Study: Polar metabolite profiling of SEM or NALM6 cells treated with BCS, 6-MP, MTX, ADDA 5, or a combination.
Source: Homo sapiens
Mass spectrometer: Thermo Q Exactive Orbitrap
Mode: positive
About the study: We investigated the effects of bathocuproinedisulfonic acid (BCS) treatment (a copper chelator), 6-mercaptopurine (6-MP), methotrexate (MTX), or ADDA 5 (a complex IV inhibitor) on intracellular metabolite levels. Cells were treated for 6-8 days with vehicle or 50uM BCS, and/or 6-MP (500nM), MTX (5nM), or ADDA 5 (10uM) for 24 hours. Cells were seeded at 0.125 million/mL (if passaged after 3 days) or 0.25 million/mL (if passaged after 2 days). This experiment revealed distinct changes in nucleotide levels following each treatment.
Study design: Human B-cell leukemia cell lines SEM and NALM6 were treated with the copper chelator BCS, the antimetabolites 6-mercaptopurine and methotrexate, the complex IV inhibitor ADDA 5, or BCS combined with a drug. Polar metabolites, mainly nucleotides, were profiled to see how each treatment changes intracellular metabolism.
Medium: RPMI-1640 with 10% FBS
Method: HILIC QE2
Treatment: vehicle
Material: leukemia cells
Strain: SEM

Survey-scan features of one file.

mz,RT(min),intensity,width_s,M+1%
98.071,5.36,2.7e7,12,-
241.027,5.36,6.7e6,80,-
101.071,5.36,2.8e6,6,-
123.079,5.36,1.9e6,16,-
85.076,5.39,7.0e6,10,-
132.102,5.41,1.1e7,7,-
139.119,5.41,7.4e6,22,-
92.110,5.41,2.7e6,29,-
111.055,5.41,2.5e6,7,-
129.066,5.41,1.5e6,13,-
239.066,5.41,1.3e6,6,-
98.071,5.48,1.5e7,6,-
255.043,5.56,2.4e7,17,10
132.102,5.56,9.5e6,7,-
136.087,5.56,2.2e6,41,-
241.064,5.56,1.7e6,32,-
73.076,5.56,1.7e6,14,-
309.065,5.56,1.6e6,16,-
154.097,5.56,1.5e6,17,-
175.098,5.56,1.3e6,6,-
192.087,5.58,4.8e6,29,8
414.005,5.70,8.3e7,77,17
809.977,5.70,9.0e6,78,-
378.968,5.70,3.6e6,80,-
127.061,5.70,2.5e6,22,4
336.023,5.70,1.4e6,20,-
98.071,5.73,2.5e7,26,-
158.045,5.73,1.3e6,17,-
415.097,5.77,6.3e6,13,18
287.087,5.80,2.2e6,14,11
301.048,5.85,2.6e6,19,14
438.059,5.85,2.1e6,14,19
132.102,5.89,1.7e7,10,-
139.119,5.89,1.2e7,10,-
86.096,5.89,8.1e6,19,5
92.110,5.89,5.1e6,16,-
168.011,5.89,4.5e6,19,8
337.031,5.89,4.0e6,19,15
351.010,5.89,2.4e6,12,-
319.020,5.89,2.2e6,17,16
364.989,5.89,2.1e6,25,14
263.076,5.89,2.1e6,20,-
124.087,5.92,1.6e8,25,6
140.082,5.92,4.6e6,13,-
101.071,5.92,4.3e6,10,-
83.060,5.92,2.9e6,116,-
126.103,5.92,2.2e6,17,-
245.065,5.92,1.8e6,20,10
142.098,5.94,1.4e6,33,-
85.076,5.97,1.9e7,10,-
132.102,5.97,1.7e7,10,8
118.086,5.99,5.6e6,20,5
125.090,6.02,1.3e7,15,-
139.119,6.04,1.2e7,6,-
231.097,6.04,1.3e6,38,9
124.087,6.11,2.0e8,19,-
284.069,6.11,1.5e7,38,12
140.082,6.11,5.3e6,20,-
101.071,6.11,5.1e6,25,5
122.071,6.11,5.0e6,25,9
112.087,6.11,4.9e6,48,5
126.103,6.11,3.9e6,17,-
137.082,6.11,3.5e6,36,-
111.092,6.11,3.3e6,10,6
110.071,6.11,3.2e6,23,-
153.113,6.11,2.5e6,64,7
123.079,6.11,2.2e6,12,-
136.087,6.11,1.8e6,33,10
119.082,6.11,1.7e6,47,-
98.071,6.14,3.7e7,23,-
85.076,6.14,2.9e7,17,4
81.045,6.14,3.4e6,9,-
128.118,6.14,3.3e6,35,6
87.092,6.14,2.8e6,35,-
103.087,6.14,2.6e6,35,-
418.961,6.16,1.9e6,54,17
133.032,6.18,1.6e6,7,-
125.090,6.21,8.6e6,7,-
120.066,6.26,8.9e6,17,-
188.071,6.26,2.9e6,17,12
133.032,6.26,2.5e6,13,5
199.108,6.26,1.9e6,19,-
814.932,6.26,1.3e6,42,39
138.049,6.28,6.3e6,16,-
203.103,6.28,5.3e6,22,8
109.063,6.28,1.4e6,19,-
150.058,6.31,6.1e6,17,6
102.055,6.33,2.0e7,19,-
156.072,6.33,1.6e7,17,-
120.066,6.33,1.1e7,18,5
90.055,6.33,1.9e6,26,-
217.045,6.33,1.7e6,7,-
122.071,6.35,4.0e6,10,-
124.087,6.43,2.2e8,26,7
85.076,6.43,2.2e7,13,-
222.097,6.43,2.3e6,23,-
99.079,6.43,1.7e6,10,-
141.066,6.50,5.3e6,16,6
159.076,6.50,3.0e6,15,6
140.082,6.55,4.3e6,28,-
122.071,6.57,3.9e6,10,-
126.102,6.57,3.6e6,44,6
85.076,6.60,1.8e7,7,-
124.099,7.02,1.9e6,9,-
118.086,7.04,3.2e6,7,5
120.066,7.09,1.7e7,12,5
120.066,7.22,1.7e7,9,-
116.071,7.29,5.8e7,10,6
98.071,7.29,3.2e7,18,-
85.076,7.29,2.2e7,7,-
122.084,7.29,1.4e7,10,-
157.061,7.29,5.4e6,10,6
139.050,7.29,5.0e6,10,5
126.102,7.29,3.0e6,22,-
87.092,7.29,3.0e6,6,-
112.087,7.29,3.0e6,21,-
128.118,7.29,3.0e6,6,-
275.087,7.29,3.0e6,19,10
257.076,7.29,2.8e6,15,11
229.082,7.29,2.7e6,13,7
111.092,7.29,2.3e6,7,-
282.083,7.29,1.4e6,13,9
70.065,7.29,1.3e6,9,-
116.071,7.39,1.1e7,6,-
140.082,7.39,4.3e6,19,-
122.071,7.39,3.2e6,13,-
137.082,7.39,2.3e6,13,-
142.098,7.39,1.7e6,13,5
101.071,7.42,5.7e6,13,4
110.071,7.42,1.7e6,22,-
81.045,7.42,1.7e6,25,6
149.082,7.42,1.7e6,15,8
378.139,7.42,1.4e6,13,21
167.093,7.42,1.3e6,37,-
98.071,7.44,2.9e7,18,5
245.065,7.49,1.3e7,12,10
145.100,7.49,4.3e6,6,-
136.076,7.49,2.7e6,9,-
247.092,7.49,1.9e6,15,11
285.058,7.49,1.6e6,10,8
263.076,7.51,1.6e7,19,11
192.108,7.51,6.3e6,15,-
256.092,7.51,4.4e6,10,12
182.081,7.51,3.5e6,15,-
174.085,7.51,2.6e6,13,-
115.039,7.51,1.4e6,9,7
165.055,7.51,1.4e6,13,9
99.079,7.51,1.4e6,19,-
116.071,7.54,1.7e7,4,6
103.087,7.54,1.6e6,4,-
116.071,7.59,1.4e7,3,7
189.087,7.61,4.4e6,15,7
145.100,7.61,3.4e6,6,-
171.076,7.61,3.2e6,13,6
87.092,7.74,2.6e6,6,-
128.118,7.74,2.1e6,6,-
162.112,7.76,5.2e6,12,9
146.118,7.76,1.5e6,10,-
278.087,7.79,1.9e6,19,13
274.103,7.84,2.8e6,16,-
112.087,7.86,4.9e6,15,-
110.071,7.86,2.5e6,15,-
113.071,7.86,1.5e6,15,-
102.066,7.86,1.4e6,18,-
120.066,7.91,7.8e6,6,-
125.090,7.91,5.5e6,15,-
208.045,7.91,2.7e6,6,-
229.082,7.91,2.3e6,19,9
101.071,7.94,8.2e6,7,-
126.103,7.94,3.9e6,9,7
87.092,7.94,3.4e6,9,-
122.071,7.94,2.9e6,12,-
128.118,7.94,2.6e6,6,-
111.092,7.94,2.3e6,15,-
151.098,7.94,2.1e6,16,-
142.098,7.94,2.1e6,6,-
103.087,7.94,2.0e6,7,-
86.079,7.94,1.5e6,12,-
76.039,7.94,1.3e6,19,-
85.076,7.99,1.0e7,6,-
97.076,7.99,3.1e6,7,-
73.076,7.99,1.8e6,16,-
120.066,8.04,6.6e6,6,-
249.108,8.04,4.5e6,15,9
166.053,8.04,3.4e6,4,-
102.055,8.04,3.0e6,6,-
329.061,8.06,1.8e6,10,13
261.108,8.06,1.3e6,13,-
166.053,8.13,1.1e7,7,6
120.066,8.13,5.7e6,6,-
139.050,8.13,2.3e6,15,-
208.045,8.13,2.2e6,22,-
256.045,8.13,2.1e6,6,-
232.081,8.13,1.8e6,34,-
149.027,8.13,1.8e6,6,-
162.076,8.13,1.6e6,24,-
172.067,8.13,1.4e6,12,-
245.076,8.13,1.4e6,18,-
173.056,8.13,1.3e6,25,-
85.076,8.16,1.4e7,6,-
